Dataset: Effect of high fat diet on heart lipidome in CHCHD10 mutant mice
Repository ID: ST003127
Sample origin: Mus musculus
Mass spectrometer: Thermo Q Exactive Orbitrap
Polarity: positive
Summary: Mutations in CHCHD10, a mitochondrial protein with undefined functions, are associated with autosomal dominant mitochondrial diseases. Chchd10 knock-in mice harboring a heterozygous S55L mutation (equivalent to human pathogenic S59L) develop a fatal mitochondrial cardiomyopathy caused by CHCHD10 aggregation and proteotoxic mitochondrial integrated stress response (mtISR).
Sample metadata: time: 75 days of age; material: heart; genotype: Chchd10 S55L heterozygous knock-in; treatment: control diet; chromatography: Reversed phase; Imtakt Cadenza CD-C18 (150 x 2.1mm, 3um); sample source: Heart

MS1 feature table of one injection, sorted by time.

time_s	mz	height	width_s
1164	764.5590	2.3e6	6
1164	882.6747	7.5e5	7
1164	881.6736	7.4e5	7
1164	690.5765	4.7e5	7
1166	608.5247	4.5e6	16
1166	832.5222	3.2e6	10
1166	812.5512	2.1e6	9
1166	895.6901	1.9e6	9
1166	795.5102	1.4e6	6
1166	805.6275	7.9e5	9
1166	870.6664	7.9e5	7
1166	748.5830	5.5e5	13
1167	758.6044	8.6e5	7
1167	890.6594	6.4e5	14
1167	720.5499	5.1e5	12
1168	524.5764	2.8e6	10
1168	808.5231	1.1e6	8
1169	629.5499	2.8e6	8
1169	876.6459	7.7e5	6
1169	832.5826	7.6e5	7
1169	605.5496	4.3e5	7
1169	708.5559	3.9e5	10
1170	801.5614	1.2e6	9
1170	686.5562	6.5e5	5
1171	639.4960	1.1e6	5
1171	848.2715	1.1e6	6
1171	804.5498	8.6e5	5
1172	960.7687	3.3e6	10
1172	724.5239	2.6e6	13
1172	707.4892	1.9e6	6
1172	617.5124	1.8e6	7
1172	685.4362	1.5e6	6
1172	708.5115	1.4e6	5
1172	618.5159	1.3e6	6
1172	722.5286	1.2e6	7
1172	721.5037	1.1e6	6
1172	1190.7583	1.0e6	17
1174	1169.7368	3.8e6	10
1174	918.6833	2.5e6	10
1174	607.3894	2.1e6	6
1174	611.5408	1.5e6	8
1174	706.4938	6.8e5	5
1176	787.6569	4.0e6	8
1176	490.4253	2.6e6	9
1177	473.3982	3.5e6	9
1179	799.6054	3.3e6	9
1179	789.1999	1.8e6	8
1181	889.7326	1.7e6	8
1183	844.6061	2.5e6	10
1184	943.7169	1.2e6	8
1185	759.7088	2.1e6	5
1186	828.5718	1.4e6	14
1186	540.5337	9.5e5	8
1187	781.6231	4.2e6	15
1187	655.5644	1.4e6	8
1187	846.6663	1.1e6	7
1189	721.5931	1.1e6	13
1189	745.5918	5.9e5	15
1190	781.5890	3.7e6	9
1190	827.5743	2.9e6	25
1190	734.6043	2.2e6	9
1190	625.5181	1.2e6	10
1190	587.5386	7.2e5	3
1191	766.5751	3.3e6	13
1191	641.5139	9.1e5	8
1191	313.2732	8.3e5	6
1191	803.5716	5.1e5	5
1192	750.5399	2.5e6	9
1192	663.4946	1.8e6	9
1192	534.5242	1.5e6	9
1192	806.5669	8.2e5	29
1192	860.6124	6.4e5	14
1192	667.5287	4.9e5	8
1192	820.6177	4.7e5	17
1193	833.6501	4.1e6	15
1193	916.7444	3.7e6	9
1193	610.6241	3.4e6	10
1193	575.4901	2.0e6	9
1193	823.6032	2.0e6	25
1193	1096.0441	1.7e6	7
1193	552.5348	1.4e6	9
1193	705.4857	8.5e5	10
1193	824.1058	5.3e5	10
1193	834.5394	4.7e5	8
1193	337.2730	4.7e5	10
1193	553.3681	4.5e5	8
1193	791.5692	3.8e5	6
1194	1074.0625	4.4e6	7
1194	282.2788	1.8e6	9
1194	596.6094	1.7e6	10
1194	835.6022	1.4e6	42
1194	595.5877	1.3e6	10
1194	582.5951	1.1e6	10
1194	679.4691	9.3e5	8
1194	388.3416	8.6e5	193
1194	872.6858	5.9e5	14
1194	281.2946	4.9e5	8
1196	581.5723	2.1e6	9
1196	796.6183	1.2e6	16
1196	846.6327	9.1e5	8
